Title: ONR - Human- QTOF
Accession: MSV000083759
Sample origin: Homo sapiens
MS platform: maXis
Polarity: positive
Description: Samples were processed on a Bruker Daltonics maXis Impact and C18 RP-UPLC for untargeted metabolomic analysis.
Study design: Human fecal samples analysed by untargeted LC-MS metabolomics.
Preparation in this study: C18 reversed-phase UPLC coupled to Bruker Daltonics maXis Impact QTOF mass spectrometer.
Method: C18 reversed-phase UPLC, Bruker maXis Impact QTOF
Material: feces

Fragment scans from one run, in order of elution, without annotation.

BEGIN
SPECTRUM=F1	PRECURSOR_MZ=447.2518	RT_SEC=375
# Ion m/z	Abund
147.115	6
171.136	79
172.139	9
269.205	4
351.209	43
352.215	5
444.250	10
445.239	8
447.252	100
END

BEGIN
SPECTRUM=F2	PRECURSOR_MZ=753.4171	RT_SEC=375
# Ion m/z	Abund
133.085	1
171.135	1
515.226	1
635.257	1
695.286	1
695.404	1
696.284	1
697.300	1
750.389	1
750.466	1
751.389	1
751.464	1
751.898	1
753.415	100
END

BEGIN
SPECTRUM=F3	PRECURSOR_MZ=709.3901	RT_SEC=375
# Ion m/z	Abund
199.130	1
269.154	2
411.169	1
591.242	1
593.285	1
651.249	3
651.385	1
652.256	2
653.301	2
706.366	1
706.433	1
707.319	2
707.412	4
709.392	100
END

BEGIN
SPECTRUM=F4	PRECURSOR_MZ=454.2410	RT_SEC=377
# Ion m/z	Abund
109.100	7
133.083	7
157.100	5
171.111	5
171.136	94
277.092	6
331.185	6
333.205	7
391.199	12
393.192	8
395.195	7
409.155	6
451.233	12
454.243	100
END

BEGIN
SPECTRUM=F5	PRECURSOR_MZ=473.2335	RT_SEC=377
# Ion m/z	Abund
117.068	28
119.084	19
131.084	44
145.099	53
171.136	28
173.130	100
349.113	15
385.129	14
403.142	38
421.153	19
427.169	57
470.819	30
471.248	30
471.325	27
END

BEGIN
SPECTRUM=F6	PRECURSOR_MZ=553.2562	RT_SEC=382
# Ion m/z	Abund
131.084	13
173.130	50
231.172	13
313.175	17
373.198	30
391.234	14
433.216	62
434.217	16
435.196	25
493.236	86
494.239	23
495.216	47
496.219	13
553.256	100
END

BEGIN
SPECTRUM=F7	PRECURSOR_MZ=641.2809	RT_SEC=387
# Ion m/z	Abund
199.146	30
259.168	9
343.128	100
344.130	17
401.192	7
459.232	9
461.211	12
519.249	14
521.231	21
579.271	20
581.252	42
582.257	13
638.277	13
639.292	31
END

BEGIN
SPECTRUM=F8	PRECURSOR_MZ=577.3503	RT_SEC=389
# Ion m/z	Abund
145.099	1
339.192	1
399.210	2
401.286	1
457.211	1
459.229	5
483.289	1
517.234	2
519.249	5
520.255	1
521.261	2
574.357	5
575.370	12
577.350	100
END

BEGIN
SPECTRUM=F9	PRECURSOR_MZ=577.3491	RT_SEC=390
# Ion m/z	Abund
199.145	3
255.168	3
275.200	3
397.196	3
399.212	4
459.231	7
460.240	3
461.241	3
517.233	6
519.249	12
520.258	4
574.356	9
575.372	24
577.350	100
END

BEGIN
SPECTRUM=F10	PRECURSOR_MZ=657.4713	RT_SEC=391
# Ion m/z	Abund
117.090	17
133.086	11
175.131	17
343.129	100
344.131	17
357.144	95
358.145	19
535.279	9
594.253	13
595.268	12
595.302	18
654.273	22
655.319	49
655.366	26
END

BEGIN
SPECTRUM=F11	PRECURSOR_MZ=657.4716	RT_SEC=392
# Ion m/z	Abund
117.090	28
175.133	12
343.128	88
357.145	100
358.144	16
407.200	11
415.236	12
475.256	12
535.281	15
595.290	22
596.304	11
654.274	36
655.321	74
655.871	18
END

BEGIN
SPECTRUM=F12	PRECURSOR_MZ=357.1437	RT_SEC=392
# Ion m/z	Abund
105.068	8
109.100	5
119.084	6
121.099	9
133.099	5
135.116	11
147.113	5
149.132	6
159.114	6
187.147	4
195.134	4
215.175	4
355.121	4
357.144	100
END

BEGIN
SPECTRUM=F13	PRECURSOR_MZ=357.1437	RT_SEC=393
# Ion m/z	Abund
105.069	3
119.085	3
121.100	4
133.099	5
135.115	4
145.099	4
147.117	7
175.140	3
187.146	3
201.157	3
243.207	3
261.180	3
275.192	4
357.143	100
END

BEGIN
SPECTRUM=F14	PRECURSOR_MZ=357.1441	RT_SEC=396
# Ion m/z	Abund
91.053	6
92.057	3
117.067	2
159.008	2
357.144	100
END

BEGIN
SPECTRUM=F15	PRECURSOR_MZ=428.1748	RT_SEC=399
# Ion m/z	Abund
121.100	5
135.115	6
145.100	8
351.131	17
357.146	11
358.149	7
365.231	5
369.142	20
387.152	36
405.158	100
423.169	65
425.204	7
425.249	5
426.247	6
END

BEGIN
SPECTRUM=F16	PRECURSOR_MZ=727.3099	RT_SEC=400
# Ion m/z	Abund
225.162	16
285.182	17
605.287	13
607.269	19
665.310	24
666.310	8
667.289	47
668.291	18
703.292	26
704.293	11
721.304	34
722.307	11
725.328	52
727.308	100
END

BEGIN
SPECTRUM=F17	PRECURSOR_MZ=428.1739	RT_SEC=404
# Ion m/z	Abund
119.084	8
121.099	12
135.113	8
149.131	10
187.147	8
351.130	29
357.145	20
358.153	12
359.148	11
369.136	38
387.150	46
405.160	100
423.169	88
425.242	10
END

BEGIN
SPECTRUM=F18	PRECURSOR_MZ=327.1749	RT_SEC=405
# Ion m/z	Abund
95.085	16
131.085	11
327.174	100
END

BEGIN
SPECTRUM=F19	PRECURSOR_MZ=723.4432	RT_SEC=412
# Ion m/z	Abund
665.309	1
723.443	100
END

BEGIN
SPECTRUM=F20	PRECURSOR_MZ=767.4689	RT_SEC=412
# Ion m/z	Abund
133.085	1
357.144	1
587.277	1
647.287	1
685.277	1
703.289	1
704.297	1
707.318	2
708.315	1
764.444	2
765.444	2
767.468	100
END

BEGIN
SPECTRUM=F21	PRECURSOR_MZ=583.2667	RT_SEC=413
# Ion m/z	Abund
145.099	18
159.114	10
199.167	46
201.162	88
202.166	15
343.184	11
403.206	24
463.226	39
464.227	12
521.267	14
523.246	82
524.249	23
581.285	17
583.267	100
END

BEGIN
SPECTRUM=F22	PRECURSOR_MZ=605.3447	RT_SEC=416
# Ion m/z	Abund
159.117	6
427.239	7
485.251	6
487.261	12
489.275	6
545.264	8
547.282	19
548.284	8
549.289	7
602.314	6
602.389	12
603.320	6
603.403	83
605.345	100
END

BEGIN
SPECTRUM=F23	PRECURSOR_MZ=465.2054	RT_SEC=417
# Ion m/z	Abund
365.141	31
381.118	14
383.151	25
384.159	9
397.111	12
399.202	8
401.166	36
417.149	8
419.173	100
420.176	26
435.145	22
437.182	58
438.189	12
458.162	10
END

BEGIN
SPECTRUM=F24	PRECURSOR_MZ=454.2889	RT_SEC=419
# Ion m/z	Abund
155.008	6
282.276	12
313.271	100
314.274	24
331.186	5
371.159	14
391.204	8
393.221	4
401.165	6
419.175	10
430.198	10
437.183	4
END

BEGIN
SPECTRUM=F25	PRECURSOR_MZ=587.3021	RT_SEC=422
# Ion m/z	Abund
95.084	17
107.083	10
121.099	12
133.084	12
133.098	21
145.098	15
157.097	17
161.129	10
171.115	19
185.130	16
227.178	100
228.181	18
558.015	12
585.297	14
END

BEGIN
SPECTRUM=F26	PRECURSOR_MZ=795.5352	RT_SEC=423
# Ion m/z	Abund
171.136	1
371.161	2
713.312	5
714.310	2
731.327	11
732.330	5
733.323	2
749.330	5
750.335	2
792.416	1
792.925	1
793.479	4
793.966	1
795.536	100
END

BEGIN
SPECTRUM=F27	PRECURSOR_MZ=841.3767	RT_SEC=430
# Ion m/z	Abund
339.230	5
659.334	7
661.316	8
719.354	13
720.355	6
721.335	11
722.347	5
779.375	24
780.379	9
781.356	33
782.359	15
839.395	84
839.497	6
841.377	100
END

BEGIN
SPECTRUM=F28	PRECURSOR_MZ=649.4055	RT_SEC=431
# Ion m/z	Abund
124.079	2
133.085	2
185.025	2
327.198	2
345.205	2
371.159	2
531.967	2
591.312	1
593.315	1
645.418	2
646.317	2
646.414	25
647.424	24
649.407	100
END

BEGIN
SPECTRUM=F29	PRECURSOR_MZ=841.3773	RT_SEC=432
# Ion m/z	Abund
339.231	7
601.293	6
659.330	8
661.314	8
719.352	15
720.359	8
721.335	15
722.339	7
779.376	31
780.379	12
781.358	29
782.358	16
839.396	100
841.378	94
END

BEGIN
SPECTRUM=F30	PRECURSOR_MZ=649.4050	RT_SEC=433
# Ion m/z	Abund
89.059	5
133.085	4
144.074	4
185.024	5
327.196	7
345.204	8
371.161	5
531.286	4
531.971	4
646.317	12
646.415	60
646.821	6
647.422	48
649.406	100
END

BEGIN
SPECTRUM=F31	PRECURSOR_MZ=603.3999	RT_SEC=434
# Ion m/z	Abund
89.059	2
133.086	2
145.100	2
147.116	2
161.131	2
187.148	2
229.192	4
301.211	2
427.238	2
487.266	2
547.282	6
600.336	2
601.386	42
603.402	100
END

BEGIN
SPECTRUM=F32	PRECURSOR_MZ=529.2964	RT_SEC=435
# Ion m/z	Abund
95.085	30
105.069	29
119.083	22
121.100	23
131.084	26
133.100	54
145.099	50
147.114	32
159.115	41
173.130	36
187.146	22
229.193	98
526.264	23
527.309	100
END

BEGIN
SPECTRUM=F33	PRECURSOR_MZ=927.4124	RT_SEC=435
# Ion m/z	Abund
599.108	6
807.364	9
865.411	12
866.411	9
867.390	22
868.397	9
923.412	5
923.552	9
924.052	5
924.423	7
924.548	8
925.430	74
925.540	5
927.413	100
END

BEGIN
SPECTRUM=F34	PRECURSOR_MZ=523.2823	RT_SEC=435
# Ion m/z	Abund
147.116	12
203.177	24
283.200	11
343.222	34
345.201	11
403.241	50
404.242	14
405.221	25
463.262	80
464.264	26
465.241	50
466.246	9
521.293	10
523.282	100
END

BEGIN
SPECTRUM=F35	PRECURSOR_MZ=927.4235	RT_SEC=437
# Ion m/z	Abund
599.116	25
600.120	9
747.359	7
807.378	10
865.424	18
866.422	10
867.405	21
868.406	11
869.409	5
923.561	6
924.561	6
925.442	79
925.555	9
927.422	100
END

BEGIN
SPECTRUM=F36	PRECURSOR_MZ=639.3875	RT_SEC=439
# Ion m/z	Abund
89.060	4
133.088	5
177.115	3
561.409	10
562.411	3
636.412	4
637.406	77
637.712	4
639.385	100
END

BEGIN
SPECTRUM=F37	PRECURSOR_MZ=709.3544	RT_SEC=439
# Ion m/z	Abund
133.088	11
371.170	8
385.184	8
529.286	7
589.309	13
649.331	19
650.333	7
683.411	10
683.747	16
684.081	8
705.935	9
706.439	8
707.376	100
709.355	65
END

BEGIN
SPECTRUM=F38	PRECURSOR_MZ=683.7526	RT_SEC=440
# Ion m/z	Abund
89.062	4
133.089	6
605.437	6
681.438	90
681.743	5
681.940	63
683.751	100
END

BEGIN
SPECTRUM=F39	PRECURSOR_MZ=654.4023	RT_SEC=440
# Ion m/z	Abund
89.062	2
133.089	4
144.079	2
166.094	1
177.117	2
247.212	2
407.214	2
451.238	2
495.269	1
651.353	2
652.058	4
652.392	4
652.725	2
654.399	100
END

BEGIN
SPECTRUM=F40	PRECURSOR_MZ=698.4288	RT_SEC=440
# Ion m/z	Abund
133.089	5
255.218	4
397.245	4
457.267	7
517.290	11
575.330	4
577.312	13
578.315	4
635.354	7
637.335	27
638.338	7
695.377	14
696.386	6
698.426	100
END

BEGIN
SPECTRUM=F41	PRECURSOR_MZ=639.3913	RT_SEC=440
# Ion m/z	Abund
89.062	3
133.089	4
637.410	65
637.716	3
639.388	100
END

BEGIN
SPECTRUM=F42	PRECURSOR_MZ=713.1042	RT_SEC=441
# Ion m/z	Abund
133.089	5
177.116	4
385.187	4
595.362	8
595.697	6
596.030	3
669.072	3
709.367	4
710.362	9
710.759	3
711.098	4
711.365	4
711.435	3
713.102	100
END

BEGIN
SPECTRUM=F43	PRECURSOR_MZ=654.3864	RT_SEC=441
# Ion m/z	Abund
89.060	3
133.086	4
144.077	2
177.111	2
247.207	2
407.204	1
451.230	2
495.256	2
651.394	3
651.895	2
652.044	4
652.381	5
652.712	2
654.384	100
END

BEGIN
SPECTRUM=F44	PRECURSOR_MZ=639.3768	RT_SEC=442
# Ion m/z	Abund
89.060	2
121.065	1
133.086	4
144.076	1
166.090	1
177.112	2
247.207	1
407.204	1
451.230	2
495.257	1
561.403	1
637.394	24
637.703	4
639.374	100
END

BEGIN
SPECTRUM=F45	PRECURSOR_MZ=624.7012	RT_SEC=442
# Ion m/z	Abund
477.990	5
540.007	12
622.029	100
622.693	6
623.031	23
624.698	94
END

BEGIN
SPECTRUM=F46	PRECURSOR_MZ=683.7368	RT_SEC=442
# Ion m/z	Abund
89.060	3
133.086	5
177.112	3
451.229	2
565.997	6
566.330	5
566.665	2
605.427	4
639.372	2
681.419	20
681.729	3
681.923	11
682.062	2
683.735	100
END

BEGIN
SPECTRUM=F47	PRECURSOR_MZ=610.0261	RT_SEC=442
# Ion m/z	Abund
89.060	3
121.064	2
133.086	5
144.077	2
177.112	2
247.206	2
407.204	2
451.231	2
607.321	2
607.366	5
607.867	4
608.017	7
608.356	6
610.023	100
END

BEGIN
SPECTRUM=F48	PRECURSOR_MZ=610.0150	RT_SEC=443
# Ion m/z	Abund
89.058	3
121.063	2
133.084	4
177.109	2
247.202	2
407.198	2
451.223	2
607.312	3
607.355	5
607.812	2
607.857	4
608.006	7
608.342	7
610.012	100
END

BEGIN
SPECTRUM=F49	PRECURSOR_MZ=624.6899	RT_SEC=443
# Ion m/z	Abund
477.980	4
539.998	10
622.018	100
622.683	4
623.020	21
624.687	78
END

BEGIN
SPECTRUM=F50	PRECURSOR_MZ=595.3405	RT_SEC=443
# Ion m/z	Abund
89.058	3
121.063	2
133.083	5
144.074	1
177.109	3
227.196	1
247.202	2
407.198	2
451.222	2
495.246	2
556.341	1
593.352	12
593.666	7
595.337	100
END

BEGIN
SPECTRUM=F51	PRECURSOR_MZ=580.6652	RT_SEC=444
# Ion m/z	Abund
89.058	4
121.063	3
133.083	6
144.074	2
166.088	1
177.109	3
247.202	2
407.197	2
451.223	3
495.248	2
578.336	2
578.656	9
578.991	8
580.662	100
END

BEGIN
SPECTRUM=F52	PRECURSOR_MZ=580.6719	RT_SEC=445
# Ion m/z	Abund
89.059	4
121.064	3
133.085	6
144.077	2
177.111	3
227.200	2
247.205	2
407.204	2
451.228	3
578.344	7
578.663	9
578.844	4
578.998	9
580.669	100
END

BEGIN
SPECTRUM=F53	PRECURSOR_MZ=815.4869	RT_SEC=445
# Ion m/z	Abund
89.059	2
133.085	6
177.111	3
227.200	16
228.204	2
247.204	2
291.231	2
811.534	3
812.478	2
812.539	4
812.979	2
813.498	1
813.537	2
815.484	100
END

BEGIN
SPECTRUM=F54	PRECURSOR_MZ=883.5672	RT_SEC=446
# Ion m/z	Abund
227.202	1
228.206	1
705.427	2
705.929	1
706.430	1
881.422	1
881.533	5
882.034	4
883.567	100
END

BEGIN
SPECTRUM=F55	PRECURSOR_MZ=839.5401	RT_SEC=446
# Ion m/z	Abund
227.202	1
837.506	7
838.008	6
839.541	100
END

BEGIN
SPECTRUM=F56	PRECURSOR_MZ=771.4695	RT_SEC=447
# Ion m/z	Abund
89.060	5
133.087	10
177.113	4
227.202	100
228.206	14
771.466	70
END

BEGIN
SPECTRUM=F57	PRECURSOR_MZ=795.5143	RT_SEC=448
# Ion m/z	Abund
227.203	1
793.480	3
793.981	3
795.514	100
END

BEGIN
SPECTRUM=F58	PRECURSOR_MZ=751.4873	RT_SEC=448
# Ion m/z	Abund
749.453	6
749.955	5
751.488	100
END

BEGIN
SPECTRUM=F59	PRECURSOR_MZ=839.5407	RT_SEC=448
# Ion m/z	Abund
227.202	1
661.401	1
837.507	2
838.009	2
839.541	100
END

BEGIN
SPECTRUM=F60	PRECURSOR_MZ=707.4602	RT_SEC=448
# Ion m/z	Abund
705.426	6
705.928	5
707.461	100
END
